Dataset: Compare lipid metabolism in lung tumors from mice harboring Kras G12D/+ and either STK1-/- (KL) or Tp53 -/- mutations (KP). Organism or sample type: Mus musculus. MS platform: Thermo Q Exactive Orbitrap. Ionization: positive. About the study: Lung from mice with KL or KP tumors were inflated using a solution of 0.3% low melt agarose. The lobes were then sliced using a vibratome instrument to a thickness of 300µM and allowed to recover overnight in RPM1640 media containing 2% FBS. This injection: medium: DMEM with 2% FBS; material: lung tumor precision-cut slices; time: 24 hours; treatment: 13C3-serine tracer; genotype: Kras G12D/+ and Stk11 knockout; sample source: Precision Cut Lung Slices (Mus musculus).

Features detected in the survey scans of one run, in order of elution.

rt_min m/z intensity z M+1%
11.07 743.552 3.5e6 1 22
11.07 823.547 2.8e6 1 43
11.07 793.548 2.0e6 1 46
11.07 696.474 2.0e6 1 50
11.07 776.579 1.9e6 - -
11.07 1577.085 1.1e6 1 86
11.07 825.647 1.1e6 - -
11.07 826.558 1.1e6 1 52
11.07 862.624 8.4e5 - -
11.08 1065.704 5.5e6 1 63
11.08 840.574 4.0e6 1 57
11.08 787.526 3.4e6 - -
11.08 739.525 3.3e6 - -
11.08 775.548 2.3e6 1 50
11.08 738.564 1.9e6 1 41
11.08 786.528 1.7e6 - -
11.08 852.575 1.1e6 1 55
11.08 932.863 7.6e5 - -
11.08 778.558 3.8e6 1 43
11.08 736.511 3.3e6 1 52
11.08 636.459 3.1e6 1 35
11.08 1424.068 2.7e6 1 79
11.08 790.538 2.3e6 1 51
11.08 782.542 2.3e6 - -
11.08 512.504 2.3e6 1 48
11.08 802.558 1.9e6 1 50
11.08 761.532 1.6e6 - -
11.08 895.569 1.5e6 1 74
11.08 736.547 1.3e6 - -
11.08 649.401 1.3e6 1 41
11.08 1379.058 1.2e6 - -
11.08 789.536 1.1e6 - -
11.08 1610.073 1.0e6 1 73
11.08 814.541 8.4e5 - -
11.08 842.812 7.8e5 - -
11.08 731.532 7.6e5 - -
11.08 920.769 7.2e5 1 88
11.08 1674.088 7.0e5 1 97
11.08 538.519 6.8e5 - -
11.09 589.518 7.2e6 1 47
11.09 802.537 5.5e6 1 44
11.09 772.548 4.5e6 1 45
11.09 717.525 3.6e6 1 29
11.09 757.537 3.1e6 1 51
11.09 769.548 2.8e6 1 37
11.09 1595.082 1.6e6 - -
11.09 635.539 1.5e6 1 54
11.09 512.277 1.2e6 - -
11.09 662.511 1.1e6 - -
11.09 777.582 1.1e6 - -
11.09 568.303 1.0e6 - -
11.09 750.559 8.6e5 - -
11.09 657.235 8.4e5 - -
11.09 518.493 7.7e5 - -
11.09 1468.041 7.0e5 - -
11.09 785.532 7.0e5 - -
11.10 1033.734 4.1e6 1 62
11.10 709.608 1.9e6 - -
11.10 732.553 1.2e6 - -
11.10 830.553 1.2e6 1 48
11.10 583.508 9.4e5 1 45
11.10 736.584 8.5e5 - -
11.10 794.533 8.4e5 - -
11.10 530.287 7.5e5 - -
11.10 1524.066 7.2e5 - -
11.11 1472.041 8.1e6 1 90
11.11 1586.073 3.2e6 1 101
11.11 1621.096 2.2e6 - -
11.11 888.594 2.0e6 1 87
11.11 1489.069 1.6e6 1 87
11.11 544.303 1.0e6 - -
11.12 770.531 2.0e6 - -
11.12 1006.666 1.2e6 1 74
11.13 1450.084 3.9e6 1 71
11.13 1229.772 3.7e6 1 60
11.13 1383.024 2.1e6 1 45
11.13 659.512 1.9e6 1 51
11.13 1460.144 8.6e5 - -
11.14 1024.677 7.5e6 1 68
11.14 1620.093 2.7e6 - -
11.14 1521.042 1.5e6 - -
11.14 713.509 1.2e6 - -
11.14 792.553 9.8e5 - -
11.14 712.525 7.0e5 - -
11.15 771.514 7.0e6 1 41
11.15 679.448 2.0e6 1 55
11.15 1470.053 1.7e6 1 77
11.15 1486.042 7.0e5 - -
11.15 1515.085 6.9e6 1 92
11.15 1612.088 2.7e6 1 81
11.15 1405.074 1.7e6 1 70
11.15 723.539 6.9e5 - -
11.16 1382.021 2.6e6 - -
11.16 615.534 8.6e5 - -
11.16 1629.114 8.1e5 - -
11.17 1511.053 2.7e6 1 105
11.18 726.504 6.9e6 - -
11.18 708.552 2.4e6 1 57
11.18 1406.028 1.4e6 - -
11.18 588.543 6.8e5 - -
11.19 1660.089 5.1e6 1 86
11.19 565.518 3.0e6 1 50
11.19 721.584 2.9e6 1 48
11.19 814.595 8.4e5 - -
11.19 774.710 7.5e5 - -
11.20 830.772 3.2e6 - -
11.20 807.556 2.6e6 - -
11.20 1616.083 2.0e6 - -
11.20 847.569 1.7e6 1 52
11.20 1677.113 1.5e6 1 66
11.20 784.584 1.2e6 - -
11.20 897.621 1.1e6 - -
11.21 677.559 6.9e6 1 53
11.21 774.564 4.1e6 1 43
11.21 836.792 2.7e6 - -
11.21 663.479 2.6e6 - -
11.21 587.539 1.6e6 - -
11.21 1567.079 1.2e6 1 80
11.21 1441.045 1.1e6 - -
11.21 531.462 9.3e5 - -
11.21 698.557 8.9e5 - -
11.21 1630.117 8.4e5 - -
11.21 715.510 7.9e5 - -
11.22 1636.089 4.4e6 1 121
11.22 827.762 2.2e6 - -
11.22 1653.111 1.4e6 1 118
11.22 783.553 1.3e6 - -
11.22 1674.087 7.8e5 - -
11.22 1591.079 3.5e6 1 78
11.22 834.786 2.9e6 - -
11.22 830.553 2.4e6 1 50
11.22 1615.079 2.4e6 - -
11.22 784.554 1.3e6 - -
11.22 736.584 1.3e6 - -
11.22 1524.073 1.2e6 1 64
11.22 843.815 1.2e6 1 70
11.22 933.546 1.1e6 - -
11.22 905.817 9.7e5 - -
11.23 1774.121 7.5e6 1 90
11.23 662.475 6.4e6 - -
11.23 806.554 5.2e6 - -
11.23 928.812 1.8e6 - -
11.23 764.579 1.3e6 1 44
11.23 1753.129 1.0e6 - -
11.23 855.558 9.7e5 - -
11.23 591.498 8.2e5 - -
11.23 886.821 7.3e5 1 78
11.24 1432.037 5.3e6 1 98
11.24 831.775 5.2e6 1 83
11.24 852.553 5.0e6 1 53
11.24 909.545 3.7e6 1 58
11.24 1477.048 3.1e6 1 98
11.24 1503.062 2.4e6 1 125
11.24 1767.148 1.1e6 1 60
11.24 782.569 1.0e6 1 64
11.24 827.663 8.9e5 - -
11.24 710.510 7.1e5 - -
11.24 741.526 7.0e5 - -
11.25 1479.062 4.9e6 1 84
11.25 1750.122 4.0e6 1 80
11.25 829.768 3.3e6 - -
11.25 1662.101 3.0e6 1 71
11.25 764.532 3.0e6 - -
11.25 822.563 2.4e6 1 56
11.25 845.821 1.6e6 1 68
11.25 583.323 1.5e6 1 56
11.25 1649.085 1.3e6 1 136
11.25 538.519 1.3e6 - -
11.25 1727.118 1.2e6 1 67
11.25 841.808 1.2e6 - -
11.25 773.552 1.1e6 - -
11.25 738.505 1.0e6 - -
11.25 603.293 9.4e5 - -
11.25 1526.078 8.0e5 - -
11.26 693.600 7.7e6 1 30
11.26 835.788 4.9e6 - -
11.26 620.565 4.7e6 1 44
11.26 837.794 3.8e6 1 48
11.26 809.606 2.7e6 1 65
11.26 675.589 2.2e6 1 63
11.26 750.505 2.0e6 1 32
11.26 826.759 1.9e6 - -
11.26 1527.063 1.8e6 1 102
11.26 1791.147 1.7e6 1 109
11.26 828.764 1.7e6 - -
11.26 1456.037 1.7e6 1 99
11.26 1679.126 1.1e6 1 83
11.26 862.784 7.8e5 - -
11.26 923.780 7.3e5 - -
11.27 899.776 1.9e6 - -
11.27 805.575 1.5e6 - -
11.27 1686.103 1.1e6 - -
11.27 950.816 7.7e5 - -
11.28 712.527 2.0e6 1 39
11.28 1703.118 1.1e6 - -
11.28 842.812 9.7e5 - -
11.28 512.197 9.5e5 - -
11.28 1482.051 3.7e6 1 84
11.28 1723.100 1.6e6 1 121
11.28 1556.076 1.3e6 1 96
11.28 1420.037 1.3e6 - -
11.28 649.400 1.1e6 - -
11.28 740.524 8.3e5 - -
11.28 849.835 7.5e5 - -
11.29 1458.053 7.3e6 1 89
11.29 828.554 6.2e6 1 50
11.29 766.539 5.5e6 1 40
11.29 1617.091 2.1e6 1 111
11.29 1397.041 1.5e6 - -
11.29 1642.098 1.1e6 - -
11.29 1665.100 1.0e6 - -
11.29 1711.109 8.5e5 - -
11.29 1580.090 7.1e5 - -
11.30 727.576 4.3e6 - -
11.30 686.476 2.1e6 1 61
11.30 1699.100 1.5e6 1 144
11.30 1675.097 1.1e6 1 93
11.30 800.519 9.3e5 - -
11.31 742.537 3.8e6 - -
11.31 1470.053 1.8e6 1 127
11.31 1532.069 1.8e6 1 90
11.31 873.621 1.2e6 1 56
11.31 1467.063 1.1e6 - -
11.31 1687.109 9.3e5 - -
11.31 1384.038 9.3e5 1 128
11.31 1518.072 7.3e5 - -
11.31 1516.067 7.0e5 - -
11.32 1435.056 8.0e6 - -
11.32 1553.079 3.8e6 1 87
11.32 714.501 1.9e6 - -
11.32 1396.037 1.6e6 - -
11.32 1587.083 1.4e6 1 100
11.32 520.508 1.1e6 1 45
11.32 813.974 1.0e6 - -
11.32 1602.082 8.7e5 - -
11.32 1577.080 8.7e5 1 119
11.32 1398.043 8.4e5 - -
11.32 709.538 7.6e5 - -
11.33 662.511 7.2e6 1 44
11.33 531.407 6.9e6 1 43
11.33 844.614 3.4e6 1 40
11.33 1566.078 1.2e6 - -
11.34 1026.693 2.2e6 1 65
11.34 657.235 1.1e6 - -
11.34 821.531 1.0e6 - -
11.34 1615.099 8.3e5 - -
11.35 757.546 7.3e6 1 16
11.35 1529.079 5.7e6 1 95
11.35 776.521 1.7e6 - -
11.35 1569.085 1.4e6 - -
11.35 563.540 1.1e6 - -
11.35 1611.084 1.1e6 - -
11.35 1603.088 8.9e5 - -
11.35 1563.081 8.8e5 - -
11.35 1643.106 7.8e5 - -
11.35 1505.078 8.8e6 1 83
11.35 736.490 5.9e6 1 66
11.35 1446.053 3.2e6 1 92
11.35 1542.073 2.2e6 1 89
11.35 838.595 1.7e6 1 68
11.35 1567.079 1.5e6 - -
11.35 1641.095 1.1e6 - -
11.35 1550.086 1.0e6 1 101
11.35 1627.091 9.5e5 - -
11.36 913.580 5.5e6 1 58
11.36 743.542 1.6e6 1 42
11.36 1625.087 1.1e6 - -
11.36 537.524 1.1e6 - -
11.36 1519.076 1.1e6 - -
11.36 1418.060 8.2e5 1 90
11.36 764.579 7.0e5 - -
11.36 1393.046 6.8e5 - -
11.37 694.480 1.8e6 - -
11.37 797.530 1.6e6 - -
11.37 797.552 1.3e6 - -
11.37 1546.088 1.1e6 - -
11.37 1570.089 1.1e6 - -
11.37 1702.114 8.5e5 - -
11.37 1564.085 8.5e5 - -
11.37 842.813 8.3e5 - -
11.37 777.524 8.2e5 - -
11.38 1394.058 4.6e6 1 98
11.38 743.541 2.1e6 1 32
11.38 736.585 1.6e6 1 52
11.38 768.493 9.7e5 - -
11.38 923.637 9.7e5 - -
11.38 686.511 8.0e5 - -
11.38 808.584 7.0e5 - -
11.39 738.542 3.2e6 1 60
11.39 748.550 2.0e6 1 46
11.39 526.293 1.4e6 1 41
11.39 1418.021 1.2e6 1 73
11.39 547.472 1.0e6 - -
11.39 840.804 9.3e5 - -
11.39 1497.072 7.9e5 - -
11.39 808.512 7.3e5 - -
11.39 826.594 7.2e5 - -
11.40 613.555 3.3e6 1 45
11.40 874.587 2.2e6 - -
11.40 796.549 2.2e6 - -
11.40 1558.083 1.9e6 1 94
11.40 834.526 1.7e6 - -
11.40 824.579 1.7e6 - -
11.40 1468.069 1.3e6 - -
11.40 851.562 1.1e6 - -
11.40 548.475 6.8e5 - -
11.41 591.534 6.5e6 1 40
11.41 814.594 5.0e6 1 44
11.41 826.536 2.7e6 - -
11.41 715.575 2.2e6 1 32
11.41 734.568 2.1e6 1 40
11.41 928.834 2.0e6 1 75
11.41 766.594 2.0e6 - -
11.41 785.588 1.1e6 - -
11.41 763.547 1.1e6 - -
11.41 620.465 9.8e5 - -
11.41 926.808 9.3e5 - -
11.41 790.594 8.1e5 - -
11.42 785.606 4.7e6 1 40
11.42 768.580 2.2e6 1 43
11.42 745.585 1.7e6 1 45
11.42 502.293 9.4e5 - -
11.42 735.553 7.5e5 - -
11.42 811.566 7.0e5 - -
11.42 1556.097 6.7e5 - -
11.42 873.584 4.0e6 - -
11.42 850.559 1.4e6 - -
11.42 1496.068 1.0e6 - -
11.42 714.543 9.3e5 - -
11.42 782.578 8.9e5 - -
11.42 715.547 8.4e5 - -
11.42 875.592 7.7e5 - -
11.43 842.590 5.3e6 1 56
11.43 772.548 3.0e6 1 36
11.43 741.542 1.9e6 - -
11.43 784.585 1.8e6 - -
11.43 777.564 1.6e6 - -
11.43 873.764 1.3e6 - -
11.43 696.496 1.1e6 - -
11.43 825.582 1.0e6 - -
11.43 622.480 1.0e6 - -
11.43 774.711 1.0e6 - -
11.43 1620.111 8.4e5 1 65
11.43 534.487 8.0e5 - -
11.44 1522.084 3.3e6 1 108
11.44 825.563 2.5e6 1 65
11.44 666.507 2.3e6 1 41
11.44 1608.100 2.0e6 1 103
11.44 1255.788 1.9e6 1 73
11.44 746.533 1.9e6 1 57
11.44 790.574 1.7e6 1 48
11.44 540.535 1.7e6 1 38
11.44 741.526 1.3e6 - -
11.44 811.523 9.7e5 - -
11.44 947.780 8.9e5 - -
11.44 1492.036 6.9e5 1 92
11.45 1499.087 5.4e6 1 50
11.45 646.581 3.0e6 1 45
11.45 1472.068 1.2e6 1 86
11.45 564.429 7.6e5 - -
11.46 1584.100 4.0e6 1 100
11.46 802.535 3.4e6 1 32
11.46 835.622 1.7e6 1 50
11.46 722.563 1.4e6 - -
11.46 856.591 1.3e6 1 48
11.46 1596.103 8.7e5 - -
11.46 516.426 7.0e5 - -
11.47 688.528 6.1e6 1 38
11.47 897.585 3.8e6 1 68
11.47 691.574 2.0e6 - -
11.47 1453.100 1.2e6 1 101
11.47 923.780 7.6e5 - -
11.47 540.498 7.4e5 - -
11.47 612.592 7.1e5 - -
11.48 1498.084 5.8e6 - -
11.48 841.569 4.8e6 1 48
11.48 637.555 3.0e6 1 60
11.48 1479.116 2.2e6 1 78
11.48 676.491 1.4e6 - -
11.48 894.599 1.3e6 - -
11.48 1540.113 1.2e6 - -
11.48 1503.116 1.1e6 1 65
11.48 914.611 8.8e5 - -
11.49 1446.089 2.3e6 1 86
11.49 1634.115 2.0e6 1 119
11.49 636.496 1.5e6 - -
11.49 818.592 1.3e6 - -
11.49 1470.089 1.3e6 - -
11.49 1444.077 9.4e5 - -
11.49 1507.122 4.5e6 1 109
11.49 719.568 1.5e6 - -
11.49 1408.092 1.3e6 - -
11.49 1658.116 9.8e5 1 86
11.49 641.550 8.7e5 - -
11.50 681.523 3.2e6 1 39
11.50 1426.137 2.3e6 1 64
11.50 1581.137 2.2e6 1 100
11.50 1610.113 2.0e6 1 99
11.50 1494.049 1.1e6 - -
11.51 1393.110 5.5e6 1 89
